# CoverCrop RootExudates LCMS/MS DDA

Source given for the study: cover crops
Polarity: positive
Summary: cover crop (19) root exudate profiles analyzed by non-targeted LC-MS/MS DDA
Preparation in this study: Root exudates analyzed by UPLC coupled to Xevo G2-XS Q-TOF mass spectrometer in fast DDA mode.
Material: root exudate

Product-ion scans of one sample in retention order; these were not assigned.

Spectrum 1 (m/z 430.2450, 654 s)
MZ: 255.1660, 91.0543, 165.0427, 387.3004, 237.1716, 228.1317, 389.2485, 149.0112, 331.1809, 123.0409, 206.1693, 373.1147, 401.1936, 410.3612, 389.1882, 131.9793, 152.0376, 239.1370, 249.2502, 339.0963, 395.2809
relative abundance: 100, 60, 60, 58, 53, 51, 49, 47, 47, 44, 44, 44, 44, 44, 42, 40, 40, 40, 40, 40, 40

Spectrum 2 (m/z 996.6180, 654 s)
MZ: 996.6046, 980.5957, 979.5721, 133.0843, 875.5432, 133.0930, 89.0597, 329.1998, 875.5106, 477.2864, 980.5630, 980.6285, 419.2577, 329.1876, 373.2356, 609.8530, 549.3354, 876.5071, 353.2311, 159.1064, 981.5995, 328.1845
relative abundance: 100, 12, 11, 6, 6, 6, 6, 4, 4, 3, 3, 3, 3, 3, 2, 2, 2, 2, 2, 2, 2, 2

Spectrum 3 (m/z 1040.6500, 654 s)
MZ: 1023.6135, 1024.6012, 600.8406, 477.2857, 105.0759, 943.4525, 221.1458, 918.5848, 920.5374, 919.5682, 687.8438, 1025.6073, 742.4629, 955.2593, 219.1237, 1022.4888, 548.3376, 398.2234, 1030.6250, 930.9283, 574.0625, 616.5516
relative abundance: 100, 31, 31, 29, 27, 22, 21, 18, 17, 17, 16, 16, 14, 14, 12, 12, 11, 11, 11, 10, 10, 10

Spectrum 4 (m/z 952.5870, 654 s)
MZ: 952.5799, 935.5636, 936.5451, 936.5826, 477.2723, 133.0894, 177.1131, 477.2886, 831.5043, 935.5275, 373.2216, 133.0811, 831.4789, 221.1374, 832.4841, 177.1220, 727.4325, 485.2933, 329.1961, 329.1844, 235.1475, 463.2724
relative abundance: 100, 14, 11, 6, 6, 6, 6, 5, 5, 5, 4, 3, 3, 3, 3, 2, 2, 2, 2, 2, 2, 2

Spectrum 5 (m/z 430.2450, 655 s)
MZ: 229.9834, 389.2118, 389.1885, 279.1049, 273.1506, 306.9564, 184.0317, 257.9910, 389.1643, 404.7702, 287.1312, 349.3106, 163.0733, 179.0736, 302.8494, 329.2457, 349.3552, 147.1191, 258.1246, 167.1028, 273.2142, 331.2603
relative abundance: 100, 99, 84, 59, 47, 46, 44, 40, 38, 38, 32, 31, 29, 29, 29, 29, 29, 28, 28, 26, 26, 26

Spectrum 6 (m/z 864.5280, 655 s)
MZ: 864.5292, 847.5024, 743.4332, 329.1968, 89.0622, 639.3696, 744.4454, 477.2765, 848.4970, 177.1151, 133.0884, 105.0718, 329.1758, 848.5252, 221.1409, 747.3805, 478.2933, 177.1027, 417.2274, 267.1711, 133.0975, 371.2260
relative abundance: 100, 61, 58, 38, 33, 23, 20, 19, 18, 17, 15, 14, 14, 11, 11, 9, 7, 7, 7, 7, 7, 7

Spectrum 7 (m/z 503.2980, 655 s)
MZ: 380.1658, 467.3089, 467.8114, 379.1632, 385.1847, 398.1942, 103.0544, 381.1637, 380.1823, 416.2852, 181.0876, 100.0999, 156.9534, 166.0897, 485.0178, 264.0952, 409.2693, 144.9266, 399.0351, 407.2106, 145.0930, 235.2122
relative abundance: 100, 42, 34, 30, 27, 20, 17, 17, 17, 17, 13, 12, 12, 12, 11, 11, 11, 10, 10, 10, 10, 10

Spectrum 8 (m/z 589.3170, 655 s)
MZ: 105.0713, 385.1805, 106.0734, 556.2966, 556.7996, 316.2358, 124.9031, 451.2813, 77.0379, 502.2756, 540.3475, 294.0243, 421.2596, 337.0680, 545.3278, 381.0435, 510.2657, 531.3785, 504.1415, 557.2845, 579.2976, 283.2599
relative abundance: 100, 58, 57, 56, 53, 42, 40, 34, 33, 33, 33, 31, 31, 28, 28, 27, 27, 27, 26, 25, 25, 24

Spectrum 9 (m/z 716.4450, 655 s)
MZ: 716.4405, 486.1374, 672.3103, 233.1737, 657.1970, 483.4087, 639.3041, 355.2886, 686.0491, 133.0840, 450.2852, 600.8334, 155.1374, 167.1111, 274.2094, 363.1227, 551.1703, 659.7080, 694.4072, 477.4670, 593.7691, 643.2692
relative abundance: 100, 12, 8, 7, 7, 7, 7, 6, 6, 6, 6, 6, 6, 6, 5, 5, 5, 5, 5, 5, 5, 5

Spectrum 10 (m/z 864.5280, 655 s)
MZ: 864.5285, 743.4388, 848.5124, 133.0852, 847.4984, 373.2149, 329.1891, 177.1181, 639.3645, 221.1386, 330.1933, 89.0595, 745.4431, 743.3999, 311.1711, 342.2077, 332.2109, 251.1453, 221.1314, 327.1776, 177.1125, 523.3121
relative abundance: 100, 34, 26, 22, 16, 13, 11, 11, 8, 7, 7, 6, 6, 6, 5, 5, 5, 5, 5, 5, 5, 5

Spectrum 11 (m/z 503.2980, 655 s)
MZ: 380.1686, 467.3098, 393.2516, 89.0610, 123.0837, 223.1056, 149.0672, 381.1534, 421.2132, 416.7632, 468.3716, 303.1912, 366.3459, 434.6518, 229.0703, 375.2645, 422.9772, 467.8169, 381.1835, 358.9178, 379.1574, 121.0634
relative abundance: 100, 71, 33, 22, 19, 18, 17, 17, 17, 17, 17, 16, 16, 14, 14, 14, 14, 14, 13, 13, 13, 12

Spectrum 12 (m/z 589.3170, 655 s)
MZ: 254.1482, 559.3090, 532.3041, 128.9596, 355.2198, 468.7247, 556.8259, 485.5255, 542.2585, 566.8572, 331.1754, 505.3174, 385.3215, 198.1006, 556.7966, 133.0852, 411.3240, 438.2272, 465.0991, 512.2701, 467.1670, 538.6761
relative abundance: 100, 78, 69, 68, 63, 55, 55, 44, 44, 44, 40, 37, 33, 32, 32, 30, 30, 30, 29, 29, 28, 28

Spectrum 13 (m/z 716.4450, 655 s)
MZ: 490.8902, 457.4203, 534.2788, 365.2012, 227.0313, 309.1797, 454.1732, 695.0881, 356.2797, 397.2430, 495.7360, 603.2593, 694.4381, 249.1244, 532.9254, 547.3868, 561.7784, 615.3405, 86.0919, 102.0984, 341.1307, 385.1824
relative abundance: 100, 64, 56, 43, 35, 35, 33, 32, 31, 31, 30, 30, 30, 28, 28, 26, 26, 26, 25, 25, 25, 25

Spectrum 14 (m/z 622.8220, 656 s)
MZ: 385.1760, 173.1336, 408.2069, 367.1914, 247.1079, 416.1676, 542.1083, 274.1391, 259.2411, 267.2812, 309.2063, 536.2856, 105.0659, 372.7730, 117.0896, 596.7686, 202.1286, 312.8148, 606.2859, 85.0960, 188.1033, 332.1845
relative abundance: 100, 81, 76, 69, 62, 62, 62, 60, 57, 57, 57, 55, 50, 50, 48, 48, 45, 45, 45, 43, 43, 43

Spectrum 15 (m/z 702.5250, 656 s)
MZ: 133.0866, 503.3068, 504.3120, 89.0613, 177.1104, 503.3272, 563.5010, 371.2291, 578.3442, 680.4024, 468.1034, 485.3012, 203.1217, 570.7639, 219.1321, 671.9186, 538.3376, 680.7243, 559.1934, 155.1269, 415.2566, 556.7922
relative abundance: 100, 50, 40, 27, 19, 13, 12, 10, 9, 9, 8, 8, 7, 7, 7, 7, 6, 6, 6, 6, 6, 6

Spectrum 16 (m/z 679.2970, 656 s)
MZ: 94.0736, 564.3499, 413.1261, 549.0779, 571.7250, 98.9193, 582.6699, 467.7811, 650.9241, 537.3491, 587.4532, 114.0917, 241.1528, 556.2940, 650.4321, 445.0294, 449.2085, 505.7934, 307.0566, 480.9224, 592.7732, 597.9551
relative abundance: 100, 51, 50, 44, 43, 39, 38, 37, 37, 32, 32, 29, 29, 28, 28, 27, 27, 27, 26, 26, 26, 26

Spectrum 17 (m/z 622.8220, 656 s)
MZ: 385.1866, 583.3341, 117.0873, 400.3152, 544.3329, 133.9892, 415.8825, 144.0762, 195.0868, 211.8191, 360.1909, 279.2044, 502.9407, 101.0967, 227.2014, 243.1216, 267.1200, 407.2927, 118.0805, 547.2531, 397.7179, 577.0159
relative abundance: 100, 49, 47, 46, 43, 42, 42, 40, 40, 40, 39, 35, 35, 33, 33, 33, 33, 33, 32, 32, 31, 31

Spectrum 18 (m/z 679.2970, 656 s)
MZ: 661.0521, 314.1895, 662.3998, 564.0023, 385.1761, 465.3325, 280.9969, 232.0856, 485.1074, 270.1151, 515.2039, 554.1267, 647.9247, 217.0844, 250.9954, 385.1903, 435.1394, 663.2051, 157.1062, 319.2319, 587.3246, 592.1739
relative abundance: 100, 36, 25, 23, 19, 17, 16, 16, 16, 14, 14, 14, 14, 14, 14, 14, 13, 13, 12, 12, 12, 12

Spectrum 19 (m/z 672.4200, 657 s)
MZ: 108.0629, 420.2443, 147.1086, 529.3702, 177.1113, 193.1066, 271.1728, 556.2900, 633.2270, 639.7552, 586.2773, 360.2177, 591.2127, 616.4004, 105.0763, 415.3968, 595.0594, 231.0591, 358.1995, 147.0984, 309.1899, 371.2235
relative abundance: 100, 80, 71, 52, 51, 44, 44, 39, 39, 39, 36, 35, 33, 33, 32, 32, 32, 29, 29, 28, 28, 28

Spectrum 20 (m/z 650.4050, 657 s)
MZ: 445.2676, 535.3782, 208.2520, 172.0800, 386.1898, 517.2850, 216.0991, 621.6626, 514.7667, 177.1181, 244.0620, 467.7208, 583.9380, 281.2138, 323.1872, 175.1251, 425.7007, 467.3865, 544.2193, 583.1289, 216.0559, 291.1927
relative abundance: 100, 49, 41, 38, 35, 34, 33, 32, 32, 26, 24, 22, 22, 21, 21, 19, 19, 19, 19, 19, 18, 18

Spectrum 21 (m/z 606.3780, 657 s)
MZ: 482.9838, 89.0631, 399.2304, 532.3564, 578.6787, 525.3498, 349.2024, 233.1673, 439.2761, 440.1488, 159.1391, 474.2559, 177.1131, 384.8224, 395.1359, 437.1291, 564.3160, 215.1043, 402.1464, 490.3750, 108.0855, 175.1360
relative abundance: 100, 89, 87, 87, 79, 76, 71, 66, 66, 66, 63, 63, 58, 55, 55, 55, 55, 53, 53, 53, 50, 50

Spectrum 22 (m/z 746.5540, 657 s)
MZ: 547.3384, 548.3377, 133.0859, 133.0965, 385.1947, 221.1376, 195.0138, 707.0247, 707.1552, 523.1218, 398.2467, 500.1914, 385.1764, 746.5622, 547.3206, 728.5802, 211.1021, 545.2623, 201.1167, 521.1827, 705.8346, 113.1354
relative abundance: 100, 85, 85, 58, 58, 50, 46, 43, 38, 35, 34, 33, 31, 29, 29, 27, 22, 21, 19, 18, 18, 16

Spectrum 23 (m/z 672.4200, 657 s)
MZ: 527.1198, 415.2712, 133.0859, 286.2908, 303.1943, 113.0980, 558.4859, 365.2221, 223.1468, 444.1416, 332.1936, 631.3499, 489.1299, 578.5080, 644.0284, 621.8442, 637.1117, 520.0558, 549.0436, 147.0628, 524.3279, 649.4183
relative abundance: 100, 88, 81, 71, 71, 67, 67, 60, 58, 54, 48, 48, 46, 46, 46, 44, 44, 42, 42, 40, 40, 40

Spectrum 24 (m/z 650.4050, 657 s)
MZ: 115.0732, 625.8288, 386.7411, 550.0884, 493.1603, 609.3467, 207.1343, 273.2222, 320.9836, 550.0090, 184.0693, 605.1396, 277.8369, 283.1239, 394.2346, 636.0380, 448.1450, 632.4568, 147.0987, 386.4071, 395.2328, 547.9221
relative abundance: 100, 52, 43, 43, 38, 37, 36, 35, 33, 33, 31, 30, 29, 29, 27, 27, 26, 25, 24, 24, 24, 24

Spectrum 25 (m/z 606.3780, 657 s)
MZ: 584.3796, 117.0951, 385.1829, 519.1331, 410.3957, 171.0735, 171.0813, 474.8563, 547.3533, 533.3949, 175.1262, 543.9900, 147.0000, 242.8392, 248.0619, 562.2590, 525.0378, 117.0887
relative abundance: 100, 70, 58, 58, 51, 47, 46, 46, 46, 42, 39, 39, 37, 37, 37, 37, 35, 33

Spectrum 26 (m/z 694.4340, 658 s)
MZ: 677.4851, 299.7054, 341.2139, 638.4288, 579.3813, 593.9659, 597.4991, 333.2152, 672.9305, 675.8554, 382.2456, 456.8179, 104.0788, 613.0591, 672.5989, 333.2002, 490.7466, 636.3240, 688.2784, 333.2880, 440.2233, 385.2272
relative abundance: 100, 86, 82, 82, 80, 68, 64, 59, 59, 59, 52, 48, 46, 45, 45, 43, 43, 43, 43, 41, 41, 39

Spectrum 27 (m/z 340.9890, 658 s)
MZ: 301.0794, 301.2547, 283.0537, 234.1495, 283.0621, 211.0643, 253.0933, 136.0472, 290.1022, 155.1050, 203.0991, 277.1457, 323.1683, 109.0640, 183.0512, 227.0735, 216.1847, 223.0887, 223.1407, 261.1290, 307.1941
relative abundance: 100, 21, 14, 12, 12, 12, 10, 9, 9, 8, 8, 8, 8, 7, 7, 7, 7, 7, 6, 6, 6

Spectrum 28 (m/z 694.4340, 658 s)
MZ: 216.8345, 596.4534, 86.0976, 548.1629, 388.1714, 389.1274, 572.8329, 381.2972, 664.7316, 521.1041, 652.0761, 284.2204, 333.1610, 610.3260, 613.1633, 337.2401, 434.7811, 497.1002, 572.9620, 613.0527, 664.3372, 273.1320
relative abundance: 100, 100, 88, 88, 80, 73, 61, 59, 59, 54, 54, 51, 51, 51, 51, 49, 49, 49, 49, 49, 49, 46

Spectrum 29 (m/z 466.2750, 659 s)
MZ: 385.1783
relative abundance: 100

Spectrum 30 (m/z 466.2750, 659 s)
MZ: 385.1797
relative abundance: 100

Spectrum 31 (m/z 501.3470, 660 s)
MZ: 379.1659, 379.1506, 501.3405, 484.4008, 235.1466, 135.0885, 460.3485, 406.3329, 400.7348, 457.2892, 459.2985, 397.1671, 219.0595, 385.1732, 382.3000, 97.0434, 135.0795, 221.1494, 230.1127, 301.6976, 121.0300, 211.0450
relative abundance: 100, 28, 15, 12, 12, 9, 8, 6, 5, 5, 5, 5, 5, 5, 5, 5, 5, 5, 5, 5, 4, 4

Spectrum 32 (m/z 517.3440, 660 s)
MZ: 395.1395, 394.1302, 177.1458, 290.0258, 477.2575, 477.3483, 163.1531, 394.1432, 329.1880, 367.1763, 272.1074, 318.0942, 133.0871, 167.9531, 362.2328, 396.1241, 233.0887, 455.0177, 479.2728, 500.4624, 342.2785, 385.2592
relative abundance: 100, 50, 37, 35, 29, 26, 25, 25, 22, 20, 20, 20, 19, 19, 18, 18, 17, 17, 16, 16, 14, 14

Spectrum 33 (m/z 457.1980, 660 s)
MZ: 375.2307, 257.0625, 142.9367, 82.9476, 383.2311, 255.2341, 277.1679, 320.1952, 387.1693, 438.1213, 121.1054, 305.1500, 187.1550, 248.9994, 255.0583, 282.1746, 290.0458, 318.1196, 105.0673, 173.1031, 262.9229, 271.1675
relative abundance: 100, 49, 47, 44, 44, 42, 41, 41, 41, 41, 39, 39, 37, 36, 34, 34, 34, 34, 32, 32, 32, 32

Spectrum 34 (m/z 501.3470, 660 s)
MZ: 379.1617, 379.1863, 397.1647, 357.0984, 167.0887, 350.1085, 270.1370, 284.9871, 223.0759, 329.1758, 399.2404, 82.9475, 191.1058, 459.2250, 80.9494, 220.1049, 380.0473, 163.1060, 168.0385, 380.1606, 176.1510, 357.1364
relative abundance: 100, 17, 12, 10, 9, 9, 8, 7, 6, 6, 6, 5, 5, 5, 5, 5, 5, 5, 5, 4, 4, 4

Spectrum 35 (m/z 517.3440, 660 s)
MZ: 395.1366, 71.0226, 394.1359, 517.3387, 59.0454, 320.3296, 444.1684, 436.1724, 394.1570, 489.1258, 239.1249, 500.4146, 133.0706, 476.3274, 286.9276, 287.0075, 477.0960, 301.1885, 442.4034, 477.2692, 307.0738, 351.1275
relative abundance: 100, 81, 48, 48, 36, 31, 31, 24, 22, 22, 21, 21, 19, 19, 18, 18, 18, 17, 17, 17, 16, 16

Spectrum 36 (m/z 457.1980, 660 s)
MZ: 209.1163, 106.0836, 263.0379, 171.0037, 375.0346, 128.0716, 420.4654, 358.9190, 264.1177, 151.0813, 169.1225, 287.1228, 291.0666, 81.0728, 175.0750, 293.2972, 350.9586, 378.2808, 379.0917, 146.0984, 175.1143, 223.1284
relative abundance: 100, 91, 61, 56, 54, 52, 50, 48, 43, 39, 39, 39, 39, 37, 37, 37, 37, 37, 37, 35, 35, 35

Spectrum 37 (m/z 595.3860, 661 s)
MZ: 385.1819, 117.0924, 449.2908, 207.0396, 546.4009, 476.4827, 561.3190, 353.1176, 429.2443, 235.0988, 176.1431, 255.2444, 348.9768, 308.0764, 397.0024, 343.2192, 354.2840, 386.1775, 481.2036, 207.1116, 247.1696, 248.1291
relative abundance: 100, 40, 29, 28, 28, 23, 23, 21, 21, 20, 19, 18, 18, 17, 17, 16, 16, 16, 16, 15, 15, 15

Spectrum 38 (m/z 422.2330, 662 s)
MZ: 324.2930, 325.2880, 242.2897, 383.1791, 242.2790, 362.2649, 368.3881, 325.3182, 170.9938, 296.3102, 299.1497, 296.2081
relative abundance: 100, 25, 15, 9, 9, 6, 6, 5, 5, 5, 4, 4

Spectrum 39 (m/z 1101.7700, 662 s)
MZ: 974.8029, 990.7750, 555.1589, 1093.4299, 401.1532, 1072.6577, 708.4521, 825.8470, 931.8148, 855.5088, 1081.8298, 616.0900, 933.2336, 1082.8552, 1085.4150
relative abundance: 100, 72, 64, 46, 36, 33, 32, 28, 28, 26, 26, 25, 25, 25, 25

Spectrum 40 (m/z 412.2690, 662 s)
MZ: 371.1567, 376.3132, 371.2443, 376.2948, 215.1393, 169.0196, 371.2060, 357.1765, 371.1950, 394.3095, 297.0381, 395.2959, 355.0912, 376.3363, 151.0737, 373.1511, 146.0620, 235.8258, 372.1963, 266.0728, 279.0653, 285.1536
relative abundance: 100, 99, 71, 65, 50, 47, 45, 44, 40, 40, 39, 36, 35, 35, 32, 32, 31, 31, 31, 29, 29, 29

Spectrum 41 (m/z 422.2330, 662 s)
MZ: 324.2906, 325.3046, 242.2884, 100.0409, 324.3367, 259.2421, 127.0119, 381.2259, 149.1353, 57.0388, 159.1158, 380.4361, 299.1474
relative abundance: 100, 13, 12, 9, 8, 5, 5, 5, 4, 4, 4, 4, 4

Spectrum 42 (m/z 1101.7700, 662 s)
MZ: 1101.7551, 1035.7660, 939.3737, 771.5076, 951.3299, 979.9426, 817.8322, 1052.1625, 747.3451, 931.2874, 784.8314, 989.5838, 1093.1116
relative abundance: 100, 7, 6, 5, 5, 5, 5, 4, 4, 4, 4, 4, 3

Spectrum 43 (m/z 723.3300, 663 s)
MZ: 723.3383, 510.2768, 292.8268, 635.3366, 174.0422, 440.1879, 702.6838, 211.2408, 234.1828, 395.7830, 242.1381, 534.8130, 317.2090, 549.1055, 350.2173, 429.2564, 603.2850, 700.4349, 147.0448, 324.1702, 385.1707, 388.2447
relative abundance: 100, 2, 2, 2, 2, 2, 2, 2, 2, 2, 2, 2, 1, 1, 1, 1, 1, 1, 1, 1, 1, 1

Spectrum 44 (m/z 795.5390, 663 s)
MZ: 795.5442, 770.7531, 752.4073, 593.2800, 209.1373, 331.1379, 712.8813, 265.1062, 673.8557, 767.9747, 270.8658, 713.4763, 775.7908, 140.0654, 488.3244, 787.4988, 441.2248, 569.1548, 607.8984, 656.7171, 721.3400, 756.2581
relative abundance: 100, 4, 4, 3, 2, 2, 2, 2, 2, 2, 2, 1, 1, 1, 1, 1, 1, 1, 1, 1, 1, 1

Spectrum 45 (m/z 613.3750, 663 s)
MZ: 415.2627, 133.0856, 117.0964, 221.1372, 265.1689, 271.2746, 391.1501, 415.2422, 246.1451, 115.1247, 266.1676, 315.2971, 584.8601, 89.0528, 394.2186, 425.1687, 542.2702, 87.0480, 390.2980, 597.4471, 263.1482, 344.9615
relative abundance: 100, 67, 44, 36, 32, 26, 26, 22, 22, 18, 16, 16, 15, 14, 14, 13, 13, 12, 12, 12, 12, 11

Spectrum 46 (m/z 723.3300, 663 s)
MZ: 723.3381, 588.7911, 705.8225, 706.4846, 267.2723, 488.2117, 491.2844, 640.9557, 670.3543, 715.3998, 571.0715, 379.2129, 385.1715, 665.3362, 520.2838, 604.1371, 665.4889, 123.9371, 228.0042, 267.1476, 276.0558, 395.1619
relative abundance: 100, 8, 2, 2, 2, 2, 2, 2, 2, 2, 2, 2, 2, 2, 1, 1, 1, 1, 1, 1, 1, 1

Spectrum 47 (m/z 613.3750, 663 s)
MZ: 133.0871, 385.1752, 133.0975, 534.1063, 89.0622, 177.1135, 509.3017, 87.0457, 475.2564, 415.2519, 287.0946, 515.1414, 131.0715, 245.2270, 307.1110, 415.2717, 221.1409, 327.2126, 399.1537, 385.1958, 514.3218, 533.3527
relative abundance: 100, 83, 78, 66, 47, 46, 43, 42, 41, 39, 38, 38, 32, 32, 31, 31, 30, 30, 29, 28, 28, 28

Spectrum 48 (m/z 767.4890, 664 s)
MZ: 767.4985, 557.8654, 519.8530, 481.1906, 583.8509, 619.6879, 739.0015, 710.3810, 140.0665, 395.1836, 638.4261, 711.3533, 517.4069, 643.0961, 699.3768, 706.1227, 751.6817, 414.9408, 605.2035, 680.2039, 267.1276, 489.3210
relative abundance: 100, 12, 7, 6, 5, 5, 5, 4, 4, 4, 4, 4, 4, 4, 4, 4, 4, 3, 3, 3, 3, 3

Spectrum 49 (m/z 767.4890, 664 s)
MZ: 709.3787, 708.3911, 665.3513, 707.3859, 600.3618, 667.3395, 382.2430, 619.4403, 133.0919, 266.2066, 639.0886, 246.9811, 401.1394, 117.0825, 285.1340, 765.6169, 416.0125, 444.3643, 705.3970, 727.3561, 696.2598, 707.3600
relative abundance: 100, 72, 57, 51, 48, 44, 40, 37, 36, 36, 33, 32, 32, 29, 29, 28, 27, 27, 27, 27, 25, 25

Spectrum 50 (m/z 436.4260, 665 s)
MZ: 354.3748, 355.3666, 109.1042, 396.2431, 236.2487, 288.1804, 250.0910, 71.0522, 319.3431
relative abundance: 100, 11, 8, 7, 7, 6, 5, 5, 4

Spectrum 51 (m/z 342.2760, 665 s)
MZ: 301.0706, 301.0862, 342.2739, 125.1015, 302.0912, 301.2500, 302.0761, 100.0456, 304.0128, 161.0822, 150.0709, 170.0996, 97.1015, 196.1107, 324.3050, 200.0923, 260.1349, 85.1024, 152.0835, 161.1050, 169.0176, 223.1298
relative abundance: 100, 89, 67, 67, 58, 54, 52, 47, 43, 37, 35, 34, 32, 32, 30, 28, 27, 25, 25, 25, 25, 25

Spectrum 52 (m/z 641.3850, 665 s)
MZ: 641.3934, 69.0791, 177.1147, 613.4014, 144.0687, 606.0319, 253.1855, 469.1471, 385.1720, 478.6625, 131.0704, 470.1464, 527.3392, 371.2260, 419.2823, 117.0914, 560.3392, 572.3430, 232.1804, 519.0757, 133.0820, 323.2860
relative abundance: 100, 16, 16, 15, 12, 8, 7, 7, 6, 6, 6, 6, 6, 6, 5, 5, 5, 5, 5, 5, 5, 5

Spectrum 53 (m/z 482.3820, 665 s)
MZ: 133.0892, 89.0580, 385.1822, 176.0822, 284.1804, 385.1695, 283.1703, 280.2148, 327.0917, 334.1122, 319.1767, 134.0918, 338.1202, 381.2720, 240.9263, 271.0381, 383.1515, 177.1128, 301.1721, 442.3051, 157.1205, 330.0906
relative abundance: 100, 32, 23, 18, 12, 12, 10, 9, 8, 8, 8, 7, 7, 7, 6, 6, 6, 6, 6, 6, 6, 6

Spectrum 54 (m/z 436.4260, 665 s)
MZ: 354.3737, 355.3798, 139.0838, 350.2412, 355.3647, 380.2916, 124.1175, 397.2371, 335.2269, 83.0869, 208.2077, 354.3960, 350.2281, 95.0823, 154.0178, 337.3313, 373.2707, 173.0541, 337.3681, 145.1022, 169.0501, 283.0945
relative abundance: 100, 33, 16, 13, 12, 10, 10, 8, 7, 6, 5, 5, 5, 5, 5, 5, 5, 4, 4, 4, 4, 4

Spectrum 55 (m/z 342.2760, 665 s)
MZ: 342.2789, 107.0594, 125.0249, 301.2583, 301.7422, 325.2825, 147.0094, 107.0954, 113.0189, 199.1623, 324.1778, 256.1382, 287.1474, 132.9844, 301.0722, 311.1759, 97.1003, 102.9734, 166.9810, 103.0388, 109.1005, 123.1132
relative abundance: 100, 88, 65, 60, 58, 56, 54, 52, 52, 52, 52, 50, 48, 46, 46, 46, 42, 42, 42, 40, 40, 40

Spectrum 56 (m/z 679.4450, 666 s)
MZ: 679.4546, 621.4430, 401.1384, 172.0134, 423.2358, 581.2195, 467.1352, 357.2401, 644.1976, 424.3148, 648.2123, 408.3762, 671.4123, 490.2599, 505.1050, 532.0437, 385.1664, 450.2318, 176.0994, 556.9317, 487.2942, 320.2059
relative abundance: 100, 7, 6, 5, 5, 4, 4, 4, 4, 4, 4, 3, 3, 3, 3, 3, 3, 3, 3, 3, 3, 3

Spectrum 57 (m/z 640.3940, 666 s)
MZ: 612.0813, 601.3305, 640.4017, 89.0667, 569.3261, 331.1837, 465.1219, 613.4053, 138.0617, 460.1799, 325.2180, 349.1228, 132.0795, 81.0320, 198.8648, 301.9633, 527.3136, 600.9680, 622.4413, 180.1036, 200.1397, 200.2107
relative abundance: 100, 36, 26, 20, 20, 20, 16, 16, 16, 15, 14, 11, 11, 10, 10, 10, 10, 10, 10, 10, 10, 10

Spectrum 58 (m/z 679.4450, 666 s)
MZ: 178.1190, 355.2752, 359.1993, 318.2147, 587.3071, 557.0167, 173.0820, 418.1233, 639.3913, 383.1046, 304.2655, 324.3593, 330.3486, 427.2484, 579.9409, 639.3506, 122.9279, 477.2508, 636.8868, 640.3309, 143.0326, 151.1074
relative abundance: 100, 63, 52, 48, 48, 46, 43, 43, 43, 38, 35, 34, 34, 34, 34, 34, 32, 32, 31, 31, 28, 28

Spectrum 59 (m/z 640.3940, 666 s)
MZ: 188.1037, 541.3066, 578.4706, 301.0881, 640.3935, 423.2593, 398.3029, 159.0837, 320.1342, 333.1846, 386.1801, 515.7838, 590.8419, 626.0185, 315.0724, 361.9622, 302.1493, 315.1572, 362.2504, 582.9774, 136.0826, 618.3830
relative abundance: 100, 71, 70, 62, 61, 57, 56, 52, 52, 49, 48, 46, 44, 44, 43, 43, 41, 40, 40, 35, 33, 33

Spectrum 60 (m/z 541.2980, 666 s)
MZ: 373.1390, 407.8472, 467.3058, 373.1182, 137.0567, 123.0390, 438.2256, 497.3784, 416.7835, 374.1283, 402.1427, 441.7965, 126.0908, 265.1463, 468.3046, 519.9731, 101.0684, 126.9750, 144.0882, 284.2988, 223.0864, 501.3036
relative abundance: 100, 88, 78, 48, 43, 40, 38, 38, 35, 33, 29, 29, 24, 24, 23, 22, 22, 22, 21, 21, 20, 20

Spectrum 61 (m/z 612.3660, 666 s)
MZ: 612.3724, 390.3021, 165.0975, 301.0714, 443.1390, 555.2979, 569.0046, 530.1818, 498.9673, 135.1049, 219.1618, 550.9085, 67.0569, 396.3867, 494.9508, 571.2737, 391.3242, 86.0962, 252.8000, 334.3056, 295.1158, 347.2580
relative abundance: 100, 23, 8, 8, 8, 7, 7, 6, 6, 6, 6, 6, 6, 6, 5, 5, 5, 5, 5, 5, 4, 4

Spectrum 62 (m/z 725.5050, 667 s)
MZ: 712.1428, 135.1169, 421.1665, 659.0881, 238.8590, 580.7235, 315.0704, 669.3474, 680.2502, 117.0915, 244.1756, 412.8686, 270.0918, 415.2840, 465.2426, 527.2965, 720.3503
relative abundance: 100, 85, 83, 73, 52, 52, 46, 44, 44, 42, 42, 42, 38, 38, 38, 38, 38

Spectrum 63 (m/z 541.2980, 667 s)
MZ: 373.1341, 467.3195, 321.2495, 441.8129, 517.7661, 467.2999, 467.8192, 211.1522, 361.2166, 374.1376, 89.0670, 183.0621, 379.9840, 523.1411, 200.1991, 124.0448, 101.0620, 457.1180, 500.4003, 504.2965, 237.1172, 461.3028
relative abundance: 100, 45, 24, 24, 24, 23, 20, 19, 18, 16, 15, 13, 13, 12, 11, 11, 10, 10, 10, 10, 10, 10
